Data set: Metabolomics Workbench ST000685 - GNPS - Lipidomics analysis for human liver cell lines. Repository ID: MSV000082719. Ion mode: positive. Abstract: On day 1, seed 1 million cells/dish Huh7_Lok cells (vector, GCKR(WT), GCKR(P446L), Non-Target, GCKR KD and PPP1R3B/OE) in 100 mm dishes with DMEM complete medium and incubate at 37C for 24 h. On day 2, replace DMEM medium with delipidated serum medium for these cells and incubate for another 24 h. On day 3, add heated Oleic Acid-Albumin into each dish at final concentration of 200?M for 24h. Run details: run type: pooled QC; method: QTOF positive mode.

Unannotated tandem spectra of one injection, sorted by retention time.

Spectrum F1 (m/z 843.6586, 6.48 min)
strong (>30%): 843.656
medium (5-30%): 184.073 772.589 784.586 785.590
weak (<5%): 86.097 185.076 198.087 623.504 624.502 638.531 660.505 748.500 760.572 783.490 784.499 804.544 806.561 807.570 840.929

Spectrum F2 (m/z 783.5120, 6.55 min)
strong (>30%): 184.073
medium (5-30%): 185.076
weak (<5%): 781.054

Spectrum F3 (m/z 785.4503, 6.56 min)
strong (>30%): 184.073 185.075
medium (5-30%): 125.000 783.063
weak (<5%): 86.097 497.344

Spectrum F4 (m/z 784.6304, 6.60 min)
strong (>30%): 184.073
medium (5-30%): 125.000 782.063
weak (<5%): 86.097 184.957 496.341

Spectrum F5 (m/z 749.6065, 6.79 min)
strong (>30%): 184.073
medium (5-30%): 185.076 361.274 385.273 386.277 387.291 390.278 609.525
weak (<5%): 124.999 364.259 608.517 706.490

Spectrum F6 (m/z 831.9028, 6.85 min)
strong (>30%): 649.519 773.512
medium (5-30%): 184.073 627.537 648.570 772.563
weak (<5%): 146.981 341.304 811.611 829.899 829.933

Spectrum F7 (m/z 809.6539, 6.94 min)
strong (>30%): 184.074 809.647
medium (5-30%): 626.523 750.516
weak (<5%): 125.000 146.981 604.541 625.519 749.511 791.643 807.038

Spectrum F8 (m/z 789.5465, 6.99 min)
strong (>30%): 184.073 185.076 186.077
medium (5-30%): 787.069
weak (<5%): 124.999 187.079

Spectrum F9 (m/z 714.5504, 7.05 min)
strong (>30%): 337.273 378.276 714.542
medium (5-30%): 573.523
weak (<5%): 280.301 293.282 441.318 460.278 551.503 696.532

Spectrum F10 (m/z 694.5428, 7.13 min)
strong (>30%): 579.533
medium (5-30%): 264.268 694.544

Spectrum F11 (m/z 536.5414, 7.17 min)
strong (>30%): 264.268 265.271 266.274
medium (5-30%): 252.268 253.271 282.278 283.282 284.286 506.520 518.521
weak (<5%): 254.274 271.282

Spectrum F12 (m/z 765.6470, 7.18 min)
strong (>30%): 184.073 765.646
medium (5-30%): 185.076 580.539 582.583 706.573
weak (<5%): 124.999 186.077 361.269 379.284 387.293 388.294 552.572 558.563 576.504 624.522 763.139

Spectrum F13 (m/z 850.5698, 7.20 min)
strong (>30%): 850.577
medium (5-30%): 184.072 791.501
weak (<5%): 162.955 198.089 667.520 667.554 709.510 768.586 790.518 847.837 847.879

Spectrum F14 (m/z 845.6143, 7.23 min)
strong (>30%): 845.623
medium (5-30%): 184.073 786.550 787.605
weak (<5%): 86.097 198.089 661.544 662.561 758.567 762.605 774.609 774.662 785.580 807.638 836.624

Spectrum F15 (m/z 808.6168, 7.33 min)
strong (>30%): 184.072 625.573 749.566
medium (5-30%): 624.571 625.520 748.564 749.511
weak (<5%): 146.981

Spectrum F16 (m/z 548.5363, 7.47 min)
strong (>30%): 264.268 548.540
medium (5-30%): 236.236 282.279 530.529
weak (<5%): 149.021 224.236 252.268 254.248 278.283 284.292 518.530 530.506

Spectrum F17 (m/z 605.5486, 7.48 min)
strong (>30%): 605.552
medium (5-30%): 223.051 271.206 279.113 335.176
weak (<5%): 57.071 159.079 215.142 243.172 264.267 265.252 265.272 297.124 343.084 361.097 399.150 437.137 493.188 549.256 587.499 587.591 603.599

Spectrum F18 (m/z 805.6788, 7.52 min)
strong (>30%): 805.679
medium (5-30%): 184.072 746.601
weak (<5%): 124.998 185.074 186.078 361.275 592.593 622.492 622.614 746.463 746.485 763.580 776.098 776.601 803.060

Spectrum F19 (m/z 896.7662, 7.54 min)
strong (>30%): 837.579 896.758
medium (5-30%): 86.097 713.586 811.554 811.609 838.604 838.634
weak (<5%): 146.978 184.071 198.089 628.546 687.561 691.603 825.619 825.691 836.638

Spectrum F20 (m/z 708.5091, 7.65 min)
strong (>30%): 607.390 663.453 708.512
medium (5-30%): 439.198 495.264 551.326 667.243

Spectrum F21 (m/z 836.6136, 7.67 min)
strong (>30%): 836.623
medium (5-30%): 184.072 653.601 777.596
weak (<5%): 146.980 631.565 652.600 653.549 776.594 833.912

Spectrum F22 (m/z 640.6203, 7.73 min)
strong (>30%): 640.616
medium (5-30%): 283.264 603.524 605.537 622.614
weak (<5%): 55.061 255.234 264.272 282.277 284.268 300.292 311.292 312.296 312.311 313.298 339.290 340.363 357.355 587.549 604.534 604.608 623.549

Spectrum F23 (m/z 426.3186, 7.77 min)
strong (>30%): 426.320
medium (5-30%): 162.945 264.268 417.315
weak (<5%): 60.087 86.098 104.107 118.920 136.932 180.956 184.073 222.020 240.027 265.270 294.194 374.370 374.390 396.779 401.170 404.318 414.833 417.816

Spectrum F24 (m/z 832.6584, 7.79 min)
strong (>30%): 832.659
medium (5-30%): 612.607 630.616 803.120 803.625
weak (<5%): 184.071 264.268 390.369 517.847 613.605 613.632 631.614 649.515 670.628 691.599 691.616 766.546 773.494 773.510 774.643 792.557 829.999

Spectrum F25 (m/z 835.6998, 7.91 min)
strong (>30%): 652.601 776.595
weak (<5%): 832.973

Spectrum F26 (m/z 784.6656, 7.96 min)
strong (>30%): 184.073 604.603 766.658 784.664
medium (5-30%): 236.238 264.269 579.539 586.594 601.518 622.619 643.598 725.508
weak (<5%): 146.980 574.594 588.611

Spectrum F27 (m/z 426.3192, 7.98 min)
strong (>30%): 426.321
medium (5-30%): 162.946 262.250 417.313 417.819
weak (<5%): 86.101 104.105 118.923 135.117 152.119 180.959 184.072 222.018 240.032 262.275 264.267 295.202 308.715 396.789

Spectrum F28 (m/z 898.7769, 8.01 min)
strong (>30%): 839.594 898.775
medium (5-30%): 693.618 715.599
weak (<5%): 86.097 895.763

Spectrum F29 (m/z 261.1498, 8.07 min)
strong (>30%): 98.975 159.033
medium (5-30%): 99.979 116.985 140.001 141.004 158.996
weak (<5%): 159.007 160.036 178.049

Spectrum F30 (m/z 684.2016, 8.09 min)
strong (>30%): 429.088 684.205
medium (5-30%): 221.084 341.017 355.070
weak (<5%): 73.047 147.064 207.032 225.041 266.998 281.051 295.102 299.065 324.983 359.030 400.986 475.004 489.054 666.638
